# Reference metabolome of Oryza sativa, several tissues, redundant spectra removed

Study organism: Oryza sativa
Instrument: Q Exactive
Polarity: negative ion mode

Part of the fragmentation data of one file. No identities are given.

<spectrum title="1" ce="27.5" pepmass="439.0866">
<MZ>78.959 96.960 96.969 439.086</MZ>
<intensity>24 26 100 13</intensity>
</spectrum>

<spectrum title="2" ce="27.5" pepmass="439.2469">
<MZ>59.014 78.045 183.025 439.245</MZ>
<intensity>60 10 9 100</intensity>
</spectrum>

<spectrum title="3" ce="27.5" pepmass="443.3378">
<MZ>59.014</MZ>
<intensity>100</intensity>
</spectrum>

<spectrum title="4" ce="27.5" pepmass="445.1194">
<MZ>59.014 75.009 103.004 341.109</MZ>
<intensity>31 11 100 3</intensity>
</spectrum>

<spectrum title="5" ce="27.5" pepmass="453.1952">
<MZ>74.991 136.991</MZ>
<intensity>100 97</intensity>
</spectrum>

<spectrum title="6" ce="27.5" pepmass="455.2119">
<MZ>74.991 76.987 136.992 455.213</MZ>
<intensity>100 2 93 3</intensity>
</spectrum>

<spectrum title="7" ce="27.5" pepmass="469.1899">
<MZ>71.014 89.024 152.986 469.194</MZ>
<intensity>3 89 100 3</intensity>
</spectrum>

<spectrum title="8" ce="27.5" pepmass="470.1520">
<MZ>128.035 341.110 470.152</MZ>
<intensity>100 2 4</intensity>
</spectrum>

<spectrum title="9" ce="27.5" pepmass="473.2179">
<MZ>59.014</MZ>
<intensity>100</intensity>
</spectrum>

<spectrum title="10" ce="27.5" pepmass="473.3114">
<MZ>59.014 279.233</MZ>
<intensity>7 100</intensity>
</spectrum>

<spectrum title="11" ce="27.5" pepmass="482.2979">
<MZ>61.988 443.958</MZ>
<intensity>100 2</intensity>
</spectrum>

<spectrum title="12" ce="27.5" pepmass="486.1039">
<MZ>106.030 134.025 137.024 162.020 486.100</MZ>
<intensity>5 19 3 100 5</intensity>
</spectrum>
